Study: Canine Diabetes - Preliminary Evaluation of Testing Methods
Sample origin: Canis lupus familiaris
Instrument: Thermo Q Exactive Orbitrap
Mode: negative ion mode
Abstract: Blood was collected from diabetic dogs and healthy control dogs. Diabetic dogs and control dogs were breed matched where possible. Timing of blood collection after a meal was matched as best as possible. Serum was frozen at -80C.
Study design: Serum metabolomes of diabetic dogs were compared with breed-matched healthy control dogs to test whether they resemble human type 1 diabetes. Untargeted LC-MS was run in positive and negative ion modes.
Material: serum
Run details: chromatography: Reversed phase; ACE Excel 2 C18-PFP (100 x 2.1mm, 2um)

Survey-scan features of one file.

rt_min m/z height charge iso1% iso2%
16.28 117.0620 7.2e4 - - -
16.31 606.4092 1.6e5 - - -
16.33 605.4055 4.1e5 - - -
16.35 116.9636 1.2e5 - - -
16.37 116.9613 1.5e5 1 13 -
16.37 99.9254 2.9e5 - - -
16.38 116.8949 1.5e5 - - -
16.39 112.9986 9.1e4 - - -
16.42 91.0297 1.1e5 - - -
16.45 90.0094 7.7e4 - - -
16.45 104.0252 7.6e4 - - -
16.51 116.9617 1.4e5 - - -
16.51 116.7953 7.2e4 - - -
16.53 116.8947 1.5e5 - - -
16.53 107.0361 5.3e5 1 4 -
16.53 110.0359 2.8e5 - - -
16.53 123.9019 1.9e5 - - -
16.53 205.9371 1.6e5 - - -
16.53 121.0520 1.2e5 - - -
16.53 125.9000 1.1e5 - - -
16.53 194.9735 9.5e4 - - -
16.53 108.0202 9.5e4 - - -
16.53 159.0675 8.8e4 - - -
16.53 138.0671 7.4e4 - - -
16.54 109.0406 3.9e5 1 6 -
16.54 145.0518 3.5e5 1 7 -
16.54 130.0410 2.7e5 1 12 11
16.54 203.9393 2.1e5 - - -
16.54 136.0515 2.0e5 - - -
16.54 157.0518 1.9e5 - - -
16.54 122.0360 1.8e5 - - -
16.54 133.0520 1.8e5 - - -
16.54 132.0566 1.6e5 - - -
16.54 118.0409 1.4e5 - - -
16.54 148.0517 1.2e5 - - -
16.54 186.0785 8.3e4 - - -
16.54 147.0674 7.7e4 - - -
16.54 172.0629 7.6e4 - - -
16.54 123.0564 7.4e4 - - -
16.54 134.0724 6.9e4 - - -
16.54 120.0566 2.0e5 1 5 -
16.54 171.0674 1.0e5 - - -
16.55 90.0093 9.1e4 - - -
16.55 104.0252 8.4e4 - - -
16.56 117.0603 8.2e4 - - -
16.57 116.7979 6.9e4 - - -
16.58 90.0094 1.2e5 - - -
16.58 186.0783 8.0e4 - - -
16.61 108.0202 8.7e4 - - -
16.61 90.0093 1.0e5 - - -
16.62 104.0251 8.2e4 - - -
16.63 824.5449 1.3e5 - - -
16.67 99.9253 3.0e5 - - -
16.68 99.9253 2.8e5 - - -
16.68 163.0624 1.1e5 - - -
16.68 107.0441 1.4e5 - - -
16.68 148.0517 7.9e4 - - -
16.69 656.1600 9.8e4 - - -
16.69 657.1581 7.1e4 1 36 -
16.69 313.0783 5.4e5 1 27 17
16.69 655.1587 1.3e5 - - -
16.70 286.8409 8.5e4 - - -
16.72 104.9287 1.1e5 - - -
16.73 902.5222 1.2e5 - - -
16.74 116.9635 1.4e5 - - -
16.75 218.8532 4.2e5 - - -
16.76 99.9253 3.1e5 - - -
16.76 174.8634 1.2e5 - - -
16.77 852.5704 9.9e4 - - -
16.78 116.9616 1.6e5 - - -
16.79 880.6074 3.6e5 - - -
16.79 851.5638 2.1e5 - - -
16.80 217.8537 2.8e5 - - -
16.80 99.9253 3.0e5 - - -
16.80 112.9985 1.2e5 - - -
16.80 220.8489 1.4e5 - - -
16.81 116.8950 1.5e5 - - -
16.81 262.9112 8.2e4 - - -
16.81 194.9057 2.3e5 - - -
16.81 117.0602 9.1e4 - - -
16.81 903.5238 7.5e4 - - -
16.82 99.9254 3.0e5 - - -
16.82 132.9002 1.8e5 - - -
16.82 116.7953 8.9e4 - - -
16.82 850.5606 4.2e5 - - -
16.82 208.8247 8.3e4 - - -
16.83 161.9352 1.6e5 - - -
16.84 135.8947 4.2e5 - - -
16.84 804.5761 4.9e5 - - -
16.84 118.9326 3.9e5 - - -
16.84 260.9160 2.0e5 - - -
16.84 104.9536 1.4e5 - - -
16.85 141.9237 2.7e5 - - -
16.85 213.0151 1.1e5 - - -
16.85 252.9032 9.3e4 - - -
16.86 92.0250 6.1e5 1 5 -
16.86 806.5825 8.5e4 - - -
16.87 118.9922 6.8e4 - - -
16.88 805.5794 2.5e5 - - -
16.88 112.9986 1.5e5 - - -
